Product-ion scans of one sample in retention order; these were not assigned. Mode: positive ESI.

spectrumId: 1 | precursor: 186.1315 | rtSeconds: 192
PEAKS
  163.1136; 100
  145.1042; 56
  127.0937; 35
  75.0276; 15
  164.1180; 13
  79.0198; 11
  153.0491; 10
  99.0608; 9
  181.1268; 9
  186.1295; 9
  169.1306; 7
  103.0607; 6
  149.0511; 6
  101.0439; 6
  162.1139; 6
  144.9951; 5
  135.0840; 5
  140.9967; 5
  153.0927; 5
  178.9984; 5
  180.0622; 5
  86.0447; 5
END

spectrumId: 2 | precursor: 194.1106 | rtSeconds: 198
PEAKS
  136.0390; 100
  136.9585; 89
  135.0430; 85
  137.0463; 79
  93.0290; 74
  164.0963; 74
  170.9840; 72
  148.1099; 70
  190.9996; 70
  191.9699; 68
  108.9972; 60
  117.0379; 60
  132.9992; 60
  156.9780; 60
  136.0624; 55
  168.0451; 55
  154.9618; 45
  159.0062; 45
  105.0426; 30
  113.9391; 26
  136.1038; 23
END

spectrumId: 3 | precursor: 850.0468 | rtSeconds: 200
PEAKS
  808.0025; 100
  228.9090; 13
  809.0102; 10
  246.9214; 9
  675.9844; 9
  227.9280; 8
  245.9378; 8
  563.9529; 7
  153.0081; 7
  167.9358; 7
  696.0092; 7
  288.0034; 7
  319.9465; 7
  807.9063; 6
  165.9389; 6
  346.1172; 6
  472.1566; 6
  809.9947; 6
  270.9160; 6
  807.6097; 5
  431.9578; 5
  769.7739; 5
END

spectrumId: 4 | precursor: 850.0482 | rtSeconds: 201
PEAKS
  808.0040; 100
  655.9767; 13
  850.0569; 11
  228.9072; 8
  247.9315; 8
  809.0132; 7
  175.9853; 6
  391.9240; 6
  543.9743; 6
  359.9508; 5
  675.9796; 5
  238.9525; 5
  210.9182; 5
  846.4421; 5
  227.9289; 4
  245.8931; 4
  406.6962; 4
  357.9517; 4
  676.9655; 4
  805.2130; 4
  259.7661; 4
  644.2664; 4
END

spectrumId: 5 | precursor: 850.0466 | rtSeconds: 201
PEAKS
  808.0051; 100
  809.0025; 29
  850.0482; 15
  245.9352; 10
  227.9254; 9
  123.0813; 8
  228.9066; 7
  246.9207; 7
  247.9328; 7
  543.9554; 6
  810.0106; 6
  155.0706; 5
  216.9581; 5
  431.9585; 5
  675.9856; 4
  411.9357; 4
  693.9835; 4
  175.9878; 4
  801.2789; 4
  164.9591; 4
  299.9293; 4
  488.2590; 4
END

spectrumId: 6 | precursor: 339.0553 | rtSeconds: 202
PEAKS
  339.0549; 100
  337.1577; 30
  194.1229; 17
  101.0592; 17
  337.0993; 15
  154.1191; 14
  319.1523; 14
  337.2366; 13
  179.9971; 13
  209.1243; 12
  228.1464; 12
  300.0598; 12
  162.0911; 12
  337.1995; 12
  235.1039; 11
  290.0218; 11
  317.1760; 11
  135.0555; 11
  138.0650; 11
  283.2704; 11
  225.0379; 11
  276.1958; 11
END

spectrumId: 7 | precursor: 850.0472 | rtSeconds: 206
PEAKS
  808.0037; 100
  809.0029; 16
  299.9222; 14
  675.9875; 13
  563.9667; 9
  245.9404; 8
  850.0428; 8
  246.9187; 6
  175.9884; 6
  339.9322; 6
  247.9280; 6
  212.9147; 5
  228.9100; 5
  164.9589; 5
  248.9163; 4
  210.9204; 4
  693.9703; 4
  375.2136; 4
  351.9622; 4
  808.9461; 4
  730.7223; 4
  197.0753; 3
END

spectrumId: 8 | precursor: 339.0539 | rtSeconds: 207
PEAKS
  339.0558; 100
  169.0765; 14
  337.1164; 11
  209.0887; 7
  239.1268; 7
  315.0818; 7
  337.2005; 6
  225.0239; 6
  275.2036; 5
  152.1173; 5
  294.0082; 5
  177.0852; 5
  105.0673; 5
  150.0405; 5
  138.0743; 5
  237.1129; 5
  179.1059; 5
  116.0697; 5
  197.1683; 5
  165.0576; 4
  210.0850; 4
  85.0302; 4
END

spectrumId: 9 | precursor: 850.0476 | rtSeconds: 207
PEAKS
  807.9994; 100
  808.9992; 14
  675.9800; 13
  212.9126; 6
  157.0941; 5
  228.9142; 5
  850.0519; 5
  227.9236; 5
  543.9646; 4
  695.9920; 4
  602.7534; 4
  523.9498; 4
  428.1422; 3
  197.1361; 3
  359.9514; 3
  221.9470; 3
  311.9399; 3
  204.0363; 3
  583.9796; 3
  431.9505; 3
  319.9336; 3
  241.0891; 3
END

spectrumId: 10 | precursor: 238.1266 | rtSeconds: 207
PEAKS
  238.1268; 100
  198.1139; 6
  220.1145; 5
  164.0523; 5
  206.1018; 4
  208.0808; 4
  178.0685; 4
  179.0699; 4
  140.0548; 3
  223.0994; 3
  180.0839; 2
  198.8232; 2
  127.1165; 2
  165.0588; 2
  182.1508; 2
  215.9237; 2
  123.0815; 2
  207.1058; 2
  140.9829; 2
  159.1144; 2
  135.1160; 2
  129.1048; 2
END

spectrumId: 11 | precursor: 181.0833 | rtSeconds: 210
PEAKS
  158.0247; 100
  167.0297; 52
  149.0191; 31
  75.0255; 22
  159.0224; 10
  140.0149; 8
  168.0283; 7
  149.0434; 7
  114.9521; 7
  130.9831; 5
  151.0246; 4
  150.0206; 3
  148.9963; 3
  132.9633; 3
  76.0252; 3
  141.0114; 3
  160.0250; 2
  95.0856; 2
END

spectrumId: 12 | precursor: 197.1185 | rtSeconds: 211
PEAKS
  197.1181; 100
  121.1046; 15
  140.0136; 12
  154.9688; 11
  158.0600; 11
  189.9542; 10
  113.0353; 10
  98.9945; 9
  155.9826; 8
  181.1027; 7
  137.1325; 7
  150.9768; 7
  94.0736; 6
  136.0759; 6
  188.9753; 6
  169.1341; 6
  123.0420; 6
  125.9620; 6
  171.0673; 6
  123.0093; 6
  97.0611; 5
  152.9703; 5
END

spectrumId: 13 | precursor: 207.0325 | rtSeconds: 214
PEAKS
  207.0328; 100
  191.0015; 47
  191.9993; 9
  162.9696; 5
  118.9978; 4
  133.0132; 4
  115.0034; 3
  164.9838; 3
  178.9673; 3
  151.0251; 3
  192.9979; 3
  189.0217; 3
  177.9535; 2
  180.9790; 2
  196.9768; 2
  188.9861; 2
  160.9528; 2
  190.0237; 1
  169.0349; 1
  163.9680; 1
  175.9809; 1
  137.0081; 1
END

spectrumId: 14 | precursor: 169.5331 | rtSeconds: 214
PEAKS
  158.0245; 100
  167.0295; 48
  140.0206; 17
  159.0206; 17
  75.0258; 15
  76.0259; 15
  114.9521; 14
  123.1232; 13
  151.0342; 13
  91.0550; 12
  132.9598; 11
  149.1541; 11
  168.0275; 11
  97.0688; 10
  109.0623; 10
  150.0057; 10
  162.8818; 10
  79.0107; 9
  137.0998; 9
  148.9731; 9
  158.0013; 9
  155.0377; 9
END

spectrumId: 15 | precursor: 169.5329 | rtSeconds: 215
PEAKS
  158.0252; 100
  167.0291; 46
  149.0193; 32
  159.0221; 22
  140.0135; 18
  168.0325; 10
  75.0254; 10
  166.0099; 9
  132.9629; 8
  133.0557; 5
  150.0162; 5
  167.0011; 4
  95.0508; 4
  123.0850; 4
  109.0285; 3
  130.9832; 3
  141.0043; 3
  77.0287; 3
  148.9948; 3
  83.0493; 3
  167.0816; 3
  133.0122; 3
END

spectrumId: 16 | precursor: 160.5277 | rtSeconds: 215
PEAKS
  158.0247; 100
  114.9507; 14
  75.0252; 14
  149.0185; 14
  140.0160; 11
  159.0201; 6
  150.9718; 5
  150.0380; 4
  151.0248; 4
  130.9846; 3
  142.9972; 3
  93.0360; 3
  151.0004; 3
  117.0366; 3
  149.0447; 3
  113.9646; 2
  110.9721; 2
  115.9580; 2
END

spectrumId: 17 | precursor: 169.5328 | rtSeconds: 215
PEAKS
  158.0243; 100
  167.0302; 45
  149.0204; 25
  166.0125; 19
  159.0227; 15
  140.0109; 15
  168.0266; 13
  75.0256; 12
  149.0481; 10
  141.0125; 8
  130.9871; 8
  153.0871; 8
  158.1755; 7
  123.0749; 7
  158.9290; 7
  150.0443; 6
  151.0911; 6
  99.0414; 5
  147.9569; 5
  158.0636; 5
  81.0671; 5
  147.0359; 5
END

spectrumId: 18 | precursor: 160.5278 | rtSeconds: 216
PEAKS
  158.0243; 100
  114.9494; 19
  149.0212; 17
  140.0142; 16
  151.0227; 12
  130.9820; 10
  133.0131; 10
  75.0250; 10
  159.0183; 9
  76.0264; 8
  158.1966; 5
  126.9892; 5
  115.9516; 5
  149.1935; 4
  149.0457; 4
  115.0019; 4
  123.0864; 3
  118.9210; 3
  128.9510; 3
END

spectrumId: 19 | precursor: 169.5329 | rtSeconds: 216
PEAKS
  158.0247; 100
  167.0296; 61
  149.0215; 23
  159.0231; 14
  123.0845; 10
  140.0149; 8
  166.0086; 7
  151.0393; 6
  129.9835; 6
  135.0118; 5
  133.0130; 5
  138.9982; 5
  167.0024; 5
  83.0854; 5
  98.9706; 5
  90.9467; 4
  150.0081; 4
  81.0696; 4
  161.1097; 4
  125.0943; 4
  168.0309; 4
  148.9974; 4
END

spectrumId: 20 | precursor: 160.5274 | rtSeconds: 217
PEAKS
  158.0259; 100
  114.9525; 28
  140.0151; 24
  159.0249; 24
  133.0141; 23
  75.0251; 22
  130.9822; 20
  132.9638; 14
  115.9775; 13
  118.9383; 13
  149.0173; 12
  115.0025; 12
  142.9826; 11
  143.0051; 10
  150.9693; 10
  150.0367; 9
  95.0840; 8
  150.0096; 8
  142.1627; 7
  129.0164; 6
  96.9338; 3
END

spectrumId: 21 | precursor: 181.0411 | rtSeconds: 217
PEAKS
  158.0253; 100
  167.0307; 58
  149.0204; 46
  140.0137; 32
  75.0251; 24
  130.9839; 14
  149.0432; 12
  168.0312; 12
  114.9520; 11
  159.0214; 10
  133.0131; 8
  151.0257; 6
  148.9918; 4
  152.0195; 4
  159.9712; 4
  140.9581; 4
  160.0216; 3
  139.9626; 3
  133.9789; 3
  132.9620; 3
  105.0697; 3
  131.9901; 2
END

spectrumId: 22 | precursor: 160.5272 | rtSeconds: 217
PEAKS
  158.0242; 100
  149.0202; 23
  75.0249; 17
  140.0102; 16
  133.0131; 14
  150.0165; 11
  159.0245; 9
  139.0305; 7
  150.9686; 6
  144.9956; 5
  119.0916; 5
  130.0188; 5
  150.0385; 5
  93.0337; 4
  113.0594; 4
  114.9534; 4
  146.9805; 4
  122.0840; 4
  80.9650; 4
  82.9805; 3
  151.0232; 3
  139.0746; 2
END

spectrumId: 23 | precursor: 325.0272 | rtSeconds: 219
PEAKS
  130.9836; 100
  297.0370; 87
  315.0415; 86
  279.0277; 50
  224.9937; 49
  305.0278; 43
  114.9524; 37
  148.9932; 31
  317.0234; 30
  269.0084; 29
  123.0393; 28
  262.9936; 26
  181.0451; 24
  137.0623; 23
  245.1572; 23
  138.9648; 22
  264.9212; 22
  299.0176; 22
  280.0237; 22
  206.9886; 21
  262.0685; 20
  281.0006; 20
END

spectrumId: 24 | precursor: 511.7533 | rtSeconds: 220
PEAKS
  500.2453; 100
  500.7463; 36
  481.0863; 20
  491.2428; 16
  261.0284; 11
  279.0406; 10
  491.7408; 10
  280.0620; 9
  501.2485; 8
  219.0162; 7
  124.9897; 6
  201.0066; 6
  501.7439; 5
  95.0847; 5
  271.0587; 5
  170.9964; 5
  105.0683; 5
  167.0015; 4
  492.2470; 4
  159.1168; 4
  93.0705; 4
  129.0525; 4
END

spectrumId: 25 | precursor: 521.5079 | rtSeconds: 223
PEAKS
  442.4826; 100
  498.4826; 70
  507.4958; 60
  95.0100; 31
  262.9895; 28
  499.0009; 28
  342.9598; 23
  218.1207; 20
  136.9300; 19
  283.0274; 19
  123.0392; 18
  316.0614; 18
  98.9766; 17
  152.0273; 17
  194.0009; 17
  352.0842; 17
  430.9978; 17
  172.0272; 16
  225.1091; 16
  287.0015; 16
  446.1148; 16
  473.9527; 16
END

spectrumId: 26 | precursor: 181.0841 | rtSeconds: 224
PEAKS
  158.0243; 100
  167.0302; 42
  140.0150; 19
  181.0822; 16
  149.0183; 16
  75.0250; 16
  168.0209; 6
  114.9521; 6
  130.9828; 6
  91.0553; 5
  112.9703; 5
  159.0246; 4
  141.9571; 4
  161.0275; 4
  93.0414; 4
  149.0417; 4
  132.9619; 4
  133.0145; 3
  160.0196; 3
  139.0055; 3
  150.0495; 3
  127.0741; 3
END

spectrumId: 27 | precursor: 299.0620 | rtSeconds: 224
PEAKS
  285.0099; 100
  268.9785; 36
  286.0104; 32
  250.9684; 30
  267.0015; 24
  192.9833; 18
  269.9803; 18
  178.9648; 13
  269.0079; 12
  207.0002; 12
  196.9725; 11
  248.9870; 11
  240.9509; 10
  222.9351; 9
  287.0080; 9
  270.9744; 8
  289.0410; 8
  225.0429; 8
  180.9573; 7
  280.9695; 7
  290.0254; 7
  265.0206; 7
END

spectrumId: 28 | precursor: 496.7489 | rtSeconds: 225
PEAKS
  485.2372; 100
  485.7419; 67
  476.2350; 39
  170.9963; 22
  486.2424; 20
  476.7352; 17
  231.0159; 14
  256.0478; 12
  305.0206; 12
  126.9696; 11
  412.2104; 10
  124.9898; 10
  109.1024; 9
  477.2482; 8
  107.0826; 8
  157.1000; 8
  110.9744; 8
  189.0073; 8
  139.0043; 7
  95.0832; 7
  451.0810; 6
  84.9591; 6
END

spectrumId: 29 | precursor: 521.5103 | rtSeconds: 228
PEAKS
  498.4923; 100
  442.4859; 42
  395.4818; 39
  277.0447; 32
  333.0167; 30
  299.0139; 29
  226.1205; 28
  150.9687; 27
  395.9845; 27
  451.4834; 26
  207.0279; 25
  459.2460; 25
  187.0180; 24
  162.0438; 24
  364.9849; 24
  217.1397; 23
  207.0715; 22
  424.4718; 22
  451.9845; 22
  314.1216; 22
  442.9856; 21
  430.4586; 21
END

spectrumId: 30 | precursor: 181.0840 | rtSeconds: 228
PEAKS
  158.0246; 100
  167.0301; 43
  75.0255; 39
  140.0134; 29
  149.0214; 27
  123.0797; 19
  181.0850; 16
  168.0279; 15
  114.9524; 14
  141.9588; 13
  131.9973; 10
  123.0454; 9
  167.0524; 9
  162.0907; 8
  164.8903; 8
  140.0510; 7
  132.9710; 6
  151.0247; 6
  149.0712; 6
  115.0044; 6
  105.0715; 5
  149.0468; 5
END

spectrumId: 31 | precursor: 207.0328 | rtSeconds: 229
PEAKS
  191.0006; 100
  207.0344; 82
  84.9595; 67
  191.9981; 25
  162.9739; 18
  164.9860; 16
  135.0398; 14
  176.9973; 12
  135.1460; 12
  155.0620; 12
  173.0823; 11
  180.9755; 11
  161.9908; 10
  149.0619; 10
  151.0747; 10
  193.9995; 10
  102.9711; 10
  178.9641; 9
  190.1478; 9
  171.0335; 8
  125.9878; 8
  193.1197; 8
END

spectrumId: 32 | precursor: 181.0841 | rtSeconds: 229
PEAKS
  158.0239; 100
  167.0292; 43
  75.0237; 30
  181.0831; 26
  140.0148; 24
  149.0180; 17
  151.0213; 14
  141.9564; 13
  159.0226; 12
  97.9686; 11
  123.0797; 10
  133.0114; 8
  170.0369; 7
  168.0256; 7
  150.0157; 7
  162.0898; 6
  140.9175; 6
  139.9656; 6
  95.0802; 6
  125.9862; 6
  131.9954; 5
  141.1058; 5
END

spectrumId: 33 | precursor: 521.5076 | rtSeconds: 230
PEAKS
  498.4936; 100
  442.4867; 53
  395.4871; 30
  507.5003; 21
  424.9948; 17
  481.0821; 17
  451.4865; 16
  480.4808; 16
  342.1612; 15
  367.1335; 14
  354.9611; 14
  501.0777; 14
  149.0441; 13
  383.1985; 13
  413.2108; 13
  84.0785; 13
  87.0565; 13
  342.8924; 12
  498.6513; 12
  498.9875; 12
  168.1724; 12
  179.0751; 12
END

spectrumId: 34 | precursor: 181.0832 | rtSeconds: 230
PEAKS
  158.0264; 100
  167.0296; 94
  140.0135; 24
  123.0804; 22
  75.0248; 19
  181.0845; 15
  159.9694; 15
  141.9584; 14
  149.0458; 12
  123.0402; 11
  149.0206; 11
  159.0225; 10
  155.9743; 10
  170.0387; 9
  157.9776; 9
  134.0971; 8
  93.0350; 6
  165.0887; 5
  124.0793; 5
  132.9628; 5
  147.9854; 5
  140.9639; 5
END

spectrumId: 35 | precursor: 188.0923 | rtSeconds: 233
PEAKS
  149.0461; 100
  147.0646; 64
  167.0556; 31
  165.0773; 14
  169.0871; 9
  157.0036; 8
  158.0297; 7
  156.0606; 7
  165.0329; 7
  173.0033; 6
  134.9613; 6
  100.9842; 6
  164.9418; 6
  148.0662; 6
  155.0356; 6
  174.0348; 6
  83.0871; 5
  127.0735; 5
  109.0265; 5
  143.0682; 5
  129.1058; 5
  146.0639; 5
END

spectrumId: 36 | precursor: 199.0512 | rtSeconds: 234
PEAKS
  190.9472; 100
  188.9722; 80
  168.0201; 69
  158.9636; 56
  130.9850; 49
  114.9491; 33
  172.0362; 32
  176.1111; 31
  172.9387; 29
  93.0739; 28
  137.1349; 28
  177.9743; 28
  131.9973; 27
  127.0487; 26
  152.0607; 26
  170.1571; 24
  177.0771; 24
  132.9596; 24
  188.2039; 24
  191.0410; 23
  192.9379; 23
  116.9844; 22
END

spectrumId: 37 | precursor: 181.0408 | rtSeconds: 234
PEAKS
  168.0196; 100
  167.0312; 73
  158.0259; 64
  123.0820; 48
  114.9541; 28
  75.0247; 28
  149.0192; 28
  159.0149; 22
  174.9207; 19
  141.9609; 15
  151.0053; 15
  167.0054; 13
  158.9485; 13
  112.0746; 13
  141.0096; 12
  138.0576; 11
  162.9390; 11
  160.9912; 10
  170.9641; 10
  115.0071; 10
  140.9478; 10
  179.0402; 10
END

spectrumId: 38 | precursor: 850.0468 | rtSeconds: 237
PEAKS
  807.9984; 100
  809.0142; 17
  227.9263; 12
  675.9828; 9
  165.9449; 8
  248.9171; 8
  850.0540; 7
  810.0079; 7
  655.9835; 5
  339.9371; 5
  297.9282; 4
  401.0572; 4
  267.0809; 4
  218.9526; 4
  272.0190; 4
  532.1447; 4
  138.1025; 4
  299.9240; 4
  476.0009; 4
  817.9746; 4
  222.1188; 4
  807.1059; 4
END

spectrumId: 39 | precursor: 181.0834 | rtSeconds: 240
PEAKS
  158.0261; 100
  167.0303; 30
  141.0037; 25
  181.0839; 25
  168.0247; 23
  170.0145; 21
  133.0116; 20
  115.9528; 18
  97.9670; 15
  75.0246; 15
  137.0901; 12
  149.0550; 12
  122.1079; 11
  123.0808; 11
  129.0633; 11
  114.9532; 10
  147.1109; 10
  162.0905; 10
  163.0791; 10
  159.0268; 10
  136.0359; 9
  162.0731; 9
END

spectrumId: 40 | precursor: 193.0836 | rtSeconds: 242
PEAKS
  193.0818; 100
  135.0434; 32
  147.1185; 30
  117.0889; 20
  153.9485; 19
  95.0826; 18
  167.1234; 18
  168.9494; 17
  137.0904; 17
  151.1111; 17
  139.0049; 16
  136.0571; 16
  123.0387; 15
  149.0091; 15
  115.0723; 15
  150.9297; 14
  151.9534; 14
  157.0321; 14
  102.9425; 14
  91.0537; 13
  178.0243; 13
  172.1042; 13
END

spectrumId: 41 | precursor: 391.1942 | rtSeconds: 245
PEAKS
  391.1906; 100
  374.1944; 24
  207.0324; 23
  223.0636; 21
  375.1896; 19
  251.0121; 17
  191.0052; 17
  359.1674; 15
  102.0874; 13
  318.1288; 13
  224.0642; 13
  281.0509; 13
  195.0386; 12
  303.0997; 12
  211.0812; 12
  213.0461; 11
  242.1592; 11
  98.9760; 10
  116.0497; 9
  166.0916; 9
  207.1250; 9
  153.1275; 9
END

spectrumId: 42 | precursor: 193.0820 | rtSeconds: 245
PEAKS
  135.0427; 100
  136.0462; 57
  150.0969; 37
  137.0576; 35
  189.9841; 35
  105.0669; 32
  168.9430; 32
  170.9757; 30
  99.9814; 29
  171.0345; 25
  174.0899; 24
  138.0565; 23
  133.9661; 22
  150.1535; 10
END

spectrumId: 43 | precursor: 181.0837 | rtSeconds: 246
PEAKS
  158.0246; 100
  123.0807; 45
  167.0295; 41
  75.0260; 31
  149.0199; 27
  181.0868; 26
  141.9585; 25
  123.0409; 14
  140.0168; 12
  79.0138; 9
  153.1371; 9
  129.9622; 9
  130.9801; 8
  133.0137; 8
  137.0980; 8
  157.9769; 8
  168.0299; 8
  132.0693; 7
  141.0129; 7
  87.0432; 7
  159.9657; 7
  179.0321; 7
END

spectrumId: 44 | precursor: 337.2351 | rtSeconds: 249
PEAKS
  337.2330; 100
  335.1846; 34
  335.2170; 30
  109.0637; 26
  213.0512; 24
  145.0618; 21
  166.0024; 19
  223.0935; 18
  84.9601; 18
  320.2772; 18
  209.0773; 17
  299.1357; 17
  139.0088; 16
  245.8649; 16
  269.1696; 16
  77.0355; 15
  317.2067; 15
  323.9460; 15
  151.0076; 14
  176.1511; 14
  185.0430; 14
  190.9960; 14
END

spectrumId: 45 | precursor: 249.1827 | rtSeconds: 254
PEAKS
  249.1804; 100
  123.0818; 13
  120.0834; 12
  189.1649; 10
  226.1194; 10
  237.0774; 9
  149.0406; 9
  166.9231; 9
  241.0223; 9
  108.0303; 8
  114.0907; 8
  193.0791; 8
  110.9785; 8
  160.9244; 8
  188.9745; 8
  139.0063; 8
  121.0817; 7
  211.1012; 7
  193.1073; 7
  203.1015; 7
  157.0146; 7
  245.1074; 6
END

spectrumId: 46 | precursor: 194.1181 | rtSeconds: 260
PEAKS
  194.1201; 100
  93.8997; 15
  97.0848; 15
  81.0681; 13
  135.0402; 13
  153.0202; 13
  137.0948; 12
  171.0307; 12
  182.0929; 12
  137.0335; 11
  114.9663; 10
  86.0963; 10
  179.0932; 10
  119.0847; 9
  167.0876; 9
  135.1148; 7
END

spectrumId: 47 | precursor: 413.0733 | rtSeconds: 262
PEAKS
  413.0745; 100
  411.0889; 9
  358.0631; 8
  411.1998; 8
  275.0782; 5
  398.1875; 5
  83.0480; 5
  113.0570; 5
  157.0056; 5
  119.0850; 4
  131.0681; 4
  257.0255; 4
  133.0659; 4
  197.0814; 4
  244.0767; 4
  282.1770; 4
  144.0728; 4
  242.1753; 4
  220.1062; 4
  222.1024; 4
  82.0655; 4
  140.9168; 4
END

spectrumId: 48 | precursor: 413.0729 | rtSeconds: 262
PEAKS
  413.0744; 100
  411.2018; 14
  123.0789; 13
  411.2380; 12
  352.0493; 10
  360.9875; 9
  192.0757; 9
  241.0980; 8
  358.0742; 8
  307.1199; 8
  101.0628; 8
  411.0872; 8
  137.0541; 8
  215.0233; 8
  95.0508; 7
  146.0618; 7
  215.0728; 6
  253.1008; 6
  269.0486; 6
  332.2223; 6
  121.0497; 6
  179.1098; 6
END

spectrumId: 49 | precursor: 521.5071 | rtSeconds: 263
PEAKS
  498.4886; 100
  451.4863; 62
  442.4876; 57
  507.4958; 52
  404.4909; 22
  153.0879; 22
  88.0159; 21
  426.8027; 20
  451.6682; 19
  196.1417; 17
  208.9237; 17
  231.9862; 17
  203.1232; 17
  229.9218; 17
  241.0606; 17
  224.0173; 16
  249.2023; 16
  493.0074; 16
  147.0133; 16
  211.0543; 16
  226.9575; 16
  235.9722; 16
END

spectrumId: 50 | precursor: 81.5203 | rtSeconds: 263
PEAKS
  76.5138; 100
  79.0185; 97
  76.4946; 38
  75.0089; 30
  79.5128; 23
  76.5968; 10
END

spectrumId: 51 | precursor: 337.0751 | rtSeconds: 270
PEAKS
  337.0754; 100
  299.0627; 13
  187.0284; 5
  225.0439; 5
  186.0290; 5
  223.0634; 4
  281.0502; 4
  188.9706; 4
  207.0317; 3
  265.0213; 3
  195.0339; 3
  300.0612; 3
  196.0312; 3
  248.9875; 3
  188.0288; 3
  283.0359; 2
  205.0116; 2
  297.0774; 2
  301.0638; 2
  206.9799; 2
  227.0386; 2
  209.0322; 2
END

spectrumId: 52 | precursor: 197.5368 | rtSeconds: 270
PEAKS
  186.0293; 100
  195.0342; 66
  75.0254; 37
  130.9832; 19
  187.0260; 18
  196.0307; 15
  114.9534; 13
  188.9704; 11
  151.0228; 10
  177.0230; 9
  149.0453; 8
  132.9626; 7
  148.9924; 6
  189.9694; 5
  131.9834; 4
  150.9742; 3
  76.0260; 3
  134.0133; 3
  169.0349; 2
  190.9540; 2
  179.0009; 2
END

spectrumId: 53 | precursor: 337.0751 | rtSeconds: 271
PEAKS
  337.0752; 100
  299.0613; 22
  281.0518; 10
  300.0645; 6
  225.0474; 4
  223.0635; 4
  297.0788; 4
  283.0333; 3
  266.9992; 3
  191.0021; 3
  282.0490; 3
  188.9710; 3
  265.0220; 3
  207.0322; 3
  187.0278; 3
  186.0283; 3
  227.0411; 3
  248.9891; 3
  209.0133; 2
  195.0342; 2
  224.0646; 2
  196.0309; 2
END

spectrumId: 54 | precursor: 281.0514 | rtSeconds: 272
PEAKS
  281.0514; 100
  248.9892; 47
  265.0191; 45
  266.9997; 34
  191.0009; 20
  205.0165; 17
  207.0317; 17
  249.9879; 17
  209.0108; 12
  266.0222; 10
  179.0006; 10
  267.9985; 10
  225.0420; 9
  250.9878; 8
  268.9964; 8
  223.0285; 7
  192.9803; 6
  176.9824; 5
  203.0031; 5
  210.0094; 4
  192.0013; 4
  194.9973; 4
END

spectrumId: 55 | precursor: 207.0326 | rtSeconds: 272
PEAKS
  207.0330; 100
  191.0011; 91
  192.0008; 17
  118.9976; 8
  162.9693; 8
  192.9991; 8
  196.9743; 7
  169.0336; 6
  194.0141; 6
  133.0130; 6
  186.0312; 6
  189.0246; 5
  165.9886; 5
  195.0332; 5
  164.9833; 4
  151.0246; 4
  178.9639; 4
  180.9784; 3
  195.0022; 3
  175.9751; 3
  160.9559; 3
  134.0166; 3
END

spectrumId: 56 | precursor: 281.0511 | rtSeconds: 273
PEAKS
  281.0524; 100
  248.9888; 60
  266.9993; 42
  265.0227; 40
  205.0152; 31
  209.0112; 27
  191.0014; 26
  207.0327; 24
  192.9804; 15
  249.9912; 13
  267.9989; 11
  223.0280; 10
  266.0210; 10
  268.9964; 9
  178.9992; 9
  210.9855; 7
  97.0626; 7
  119.0825; 6
  229.0002; 6
  194.9948; 6
  250.9793; 6
  150.0439; 6
END

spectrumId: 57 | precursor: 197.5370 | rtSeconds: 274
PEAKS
  186.0288; 100
  195.0342; 65
  177.0240; 17
  75.0256; 14
  196.0309; 13
  187.0274; 12
  114.9529; 9
  130.9821; 4
  133.0130; 3
  132.9649; 3
  188.0253; 2
  188.9690; 2
END

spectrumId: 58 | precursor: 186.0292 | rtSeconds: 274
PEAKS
  186.0287; 100
  114.9569; 19
  163.9368; 12
  151.0271; 11
  128.9482; 9
  163.0450; 9
  76.0257; 9
  169.0911; 9
  155.9837; 8
  93.0350; 8
  102.9695; 8
  177.0340; 8
  149.0438; 8
  122.0663; 7
  131.9848; 7
  111.0766; 7
  115.0038; 7
  162.9926; 7
  83.9706; 7
  149.0921; 7
  130.9828; 6
  167.0034; 6
END

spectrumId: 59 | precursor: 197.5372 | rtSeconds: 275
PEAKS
  186.0293; 100
  195.0342; 78
  177.0241; 16
  187.0242; 13
  75.0265; 13
  133.0139; 6
  151.0266; 6
  114.9534; 6
  188.9760; 5
  137.0999; 5
  148.9916; 4
  153.0267; 4
  123.0797; 4
  196.0262; 3
  130.9841; 3
  134.0163; 2
  94.0163; 2
  192.0017; 2
  130.0109; 2
END

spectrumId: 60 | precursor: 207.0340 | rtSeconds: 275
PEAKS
  191.0013; 100
  207.0325; 70
  118.9966; 12
  186.0318; 10
  164.9814; 10
  193.0021; 10
  133.0152; 9
  125.9869; 9
  84.9571; 7
  151.0273; 7
  195.0316; 7
  178.9612; 7
  159.1046; 6
  75.0277; 6
  148.9345; 6
  179.1203; 6
  182.9868; 6
  188.9702; 6
  88.9708; 6
  149.0436; 5
  131.0334; 5
  163.9597; 5
END

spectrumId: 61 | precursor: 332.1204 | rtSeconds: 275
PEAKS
  223.0631; 100
  225.0427; 99
  191.0014; 89
  207.0313; 78
  224.0639; 40
  209.0101; 40
  299.0585; 36
  208.0327; 21
  226.0411; 14
  223.0074; 14
  192.0032; 13
  148.9967; 12
  223.0329; 12
  188.9734; 12
  206.9786; 12
  264.9648; 12
  281.0495; 11
  227.0314; 11
  186.0305; 11
  202.1116; 11
  210.0114; 11
  265.0201; 10
END

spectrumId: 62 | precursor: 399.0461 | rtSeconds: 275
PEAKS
  371.0495; 100
  188.9721; 76
  353.0370; 40
  372.0512; 36
  206.9820; 32
  205.0043; 23
  114.9493; 18
  243.0000; 16
  189.9715; 13
  190.9501; 13
  225.0046; 13
  123.0404; 12
  373.0518; 12
  361.0233; 11
  226.0001; 10
  110.0312; 10
  123.0820; 10
  125.9703; 10
  176.9314; 9
  183.1316; 9
  132.9610; 9
  177.0487; 8
END

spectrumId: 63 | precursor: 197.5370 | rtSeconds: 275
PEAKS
  186.0295; 100
  195.0344; 78
  187.0282; 16
  177.0227; 12
  196.0316; 11
  75.0270; 8
  114.9532; 5
  95.0849; 5
  165.0877; 4
  191.0041; 4
  130.9848; 4
  154.1294; 4
  188.0269; 4
  148.9949; 4
  179.0266; 3
  151.0228; 3
  76.0257; 3
  145.0779; 3
  105.0696; 3
  133.0684; 2
  151.1467; 2
  83.0160; 2
END

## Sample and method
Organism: Gordonibacter sp.
Acquired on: maXis
Preparation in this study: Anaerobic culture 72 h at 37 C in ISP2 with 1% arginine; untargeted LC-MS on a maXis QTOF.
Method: maXis
Medium: ISP2 with 1% arginine
Setting: anaerobic, 37 C
Strain: 28C
Time: 72 h
Dataset: UCSF E lenta cultures of 30 isolates
Repository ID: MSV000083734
